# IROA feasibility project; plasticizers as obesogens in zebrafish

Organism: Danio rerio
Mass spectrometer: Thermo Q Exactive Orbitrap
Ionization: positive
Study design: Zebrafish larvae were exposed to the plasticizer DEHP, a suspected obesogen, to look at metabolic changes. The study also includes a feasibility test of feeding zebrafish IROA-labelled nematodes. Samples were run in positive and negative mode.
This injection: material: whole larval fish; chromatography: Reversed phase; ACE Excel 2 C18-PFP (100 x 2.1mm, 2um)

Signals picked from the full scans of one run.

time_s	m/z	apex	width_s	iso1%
654	79.018	3.5e5	10	-
656	81.521	2.8e6	30	-
658	246.242	2.7e6	2	15
658	331.248	1.2e6	2	20
658	295.227	7.4e5	2	19
665	331.248	1.6e6	2	20
665	327.141	4.1e5	3	15
666	427.264	4.0e5	4	22
669	163.111	2.0e6	2	12
670	223.063	3.6e5	3	-
671	134.045	6.9e5	2	5
672	196.096	9.2e5	2	10
678	134.045	6.1e5	2	4
682	250.177	1.1e6	11	14
682	158.154	6.0e5	2	11
685	81.521	2.0e6	5	-
685	228.195	1.4e6	13	13
685	149.023	3.7e5	2	12
686	145.029	2.5e6	3	1
686	143.547	1.1e6	3	-
686	120.081	2.1e7	2	8
686	164.071	4.6e6	2	10
686	288.119	3.8e6	2	15
686	165.542	3.4e6	3	-
686	207.054	7.7e5	2	22
686	575.236	7.1e5	2	31
686	229.049	6.4e5	2	24
686	103.054	5.6e5	1	11
686	131.049	5.1e5	2	9
686	166.086	1.3e8	2	10
686	210.076	6.4e6	2	12
686	154.033	2.4e6	3	13
686	149.059	8.1e5	2	10
686	310.102	4.3e5	2	18
686	132.039	4.2e5	3	-
686	146.060	3.7e5	4	12
686	83.060	7.3e6	5	5
687	79.018	3.7e5	3	-
688	249.087	3.4e7	2	13
688	205.097	2.9e7	2	12
688	188.070	1.0e7	2	11
688	327.130	5.4e6	2	18
688	305.148	2.4e6	2	18
688	159.091	1.4e6	2	11
688	231.076	1.1e6	2	11
688	111.039	3.9e6	6	-
688	164.534	1.5e6	2	15
688	163.052	7.7e5	2	15
688	185.047	7.5e5	2	18
688	130.065	7.2e5	2	10
688	151.544	6.4e5	2	13
688	173.539	5.7e5	2	17
688	350.206	5.3e5	2	23
690	279.092	1.4e6	2	20
691	301.074	3.6e5	2	21
696	70.012	4.4e5	9	-
697	81.521	2.1e6	56	-
697	70.013	4.1e5	15	-
699	306.264	7.1e5	2	18
699	295.227	3.7e5	3	19
701	331.248	1.4e6	4	20
709	309.130	3.5e5	3	15
712	70.013	3.6e5	39	-
714	214.089	6.1e5	3	11
724	122.547	1.3e6	92	-
728	277.179	7.1e5	2	20
731	311.185	1.4e6	3	19
734	274.273	1.3e7	3	17
734	296.254	1.5e6	3	18
738	230.247	1.3e6	3	14
743	129.127	4.1e5	3	9
745	177.054	5.9e5	3	11
745	223.096	4.7e5	3	15
746	354.285	1.4e6	3	18
749	81.521	1.1e6	6	-
753	393.285	5.6e6	3	24
753	376.259	3.8e6	2	24
753	398.240	3.1e6	3	23
753	407.301	3.5e5	3	26
753	421.317	1.2e6	3	25
755	81.521	1.0e6	3	-
755	199.169	5.6e5	3	14
755	111.117	3.7e5	3	10
756	209.154	4.7e5	3	14
757	179.106	7.5e5	3	11
759	219.113	5.0e5	3	14
759	341.146	4.4e5	3	21
759	263.102	4.0e5	2	14
760	140.068	6.5e5	194	-
762	180.102	1.3e6	3	11
766	295.191	5.0e6	3	19
766	81.521	8.6e5	1	-
766	208.099	4.6e5	3	25
768	81.521	8.4e5	2	-
768	337.074	5.2e5	3	26
771	81.521	8.2e5	5	-
774	81.521	7.8e5	3	-
778	299.257	9.6e5	3	19
778	281.247	4.3e5	3	20
779	255.193	4.2e5	3	13
782	250.118	6.4e5	3	12
782	81.521	7.1e5	6	-
783	259.189	5.0e5	2	16
787	209.154	4.9e5	3	13
788	81.521	6.3e5	5	-
789	239.127	1.1e6	3	13
792	183.080	2.0e6	3	15
793	81.521	5.6e5	3	-
796	81.521	5.5e5	5	-
804	81.521	5.0e5	2	-
804	195.101	1.3e7	3	12
804	167.070	1.0e6	3	10
807	81.521	4.3e5	5	-
811	352.304	5.5e5	3	19
812	81.521	4.1e5	3	-
813	279.159	5.7e5	3	15
813	149.023	4.8e5	3	9
814	225.148	3.5e5	3	15
815	308.279	6.6e5	3	17
815	291.252	5.5e5	3	15
815	313.233	5.3e5	3	18
815	337.103	3.5e5	3	20
816	81.521	3.9e5	3	-
817	399.248	4.0e6	3	21
817	421.231	1.7e6	3	18
819	302.304	2.4e6	3	21
820	269.209	4.9e5	3	15
820	247.226	3.6e5	3	14
821	81.521	3.6e5	5	-
828	347.125	4.3e5	3	22
828	279.101	7.2e5	3	19
831	204.138	6.0e5	2	15
832	214.253	4.5e5	4	15
834	411.094	1.3e6	3	33
834	371.101	7.1e5	3	34
834	389.109	4.5e5	3	37
835	209.154	4.9e5	3	15
848	249.184	4.5e5	3	16
852	308.220	4.0e5	3	21
852	294.205	5.7e6	3	19
852	221.117	3.5e6	3	14
852	299.161	1.2e6	3	19
852	277.178	1.2e6	3	20
852	322.237	6.8e5	3	21
852	203.107	6.1e5	3	15
853	235.169	2.1e6	3	16
858	219.174	8.0e5	3	17
872	277.178	7.2e5	3	19
873	365.135	4.3e5	7	22
876	163.075	6.1e5	7	11
883	313.144	7.5e5	3	21
884	279.158	4.2e6	3	17
884	149.023	2.2e6	3	8
884	205.086	1.3e6	3	12
884	301.141	1.2e6	3	17
887	438.379	4.0e5	6	26
890	445.120	8.1e5	3	43
890	463.130	6.4e5	3	41
890	485.110	5.1e5	3	46
890	480.157	3.7e5	3	43
892	394.353	5.7e5	7	24
898	350.325	4.8e5	7	23
916	407.278	3.5e5	3	26
928	330.335	6.9e5	6	23
941	371.100	8.2e5	3	32
941	554.174	1.0e6	2	50
945	242.263	5.3e5	4	13
946	242.283	1.1e8	7	18
957	434.230	1.7e7	112	29
957	397.404	1.2e6	88	29
963	315.251	9.0e5	4	19
963	337.235	3.5e5	4	20
965	331.282	5.0e5	4	-
981	467.317	3.8e5	22	31
982	436.230	9.6e5	112	-
998	391.284	5.0e6	6	26
998	413.264	1.4e6	6	27
998	149.023	9.1e5	6	9
1002	628.195	7.3e5	3	54
1010	143.081	3.5e5	145	-
1015	101.071	5.1e6	68	-
1015	247.166	1.1e6	92	-
1015	144.982	5.1e5	47	-
1019	338.342	2.1e6	5	25
1021	85.076	4.1e6	1	-
1021	110.071	1.3e6	1	5
1021	111.092	5.7e5	1	-
1021	87.055	5.5e5	1	-
1021	126.102	4.6e5	1	-
1021	113.071	1.8e7	2	5
1021	140.081	5.2e6	4	6
1021	74.060	3.7e5	23	-
1022	83.060	9.8e6	5	5
1022	124.087	6.3e6	3	6
1022	95.060	2.3e6	5	5
1022	96.068	1.5e6	3	5
1022	122.071	1.2e6	9	-
1022	98.071	9.4e5	4	-
1022	136.087	6.3e5	3	6
1022	192.100	5.7e5	3	8
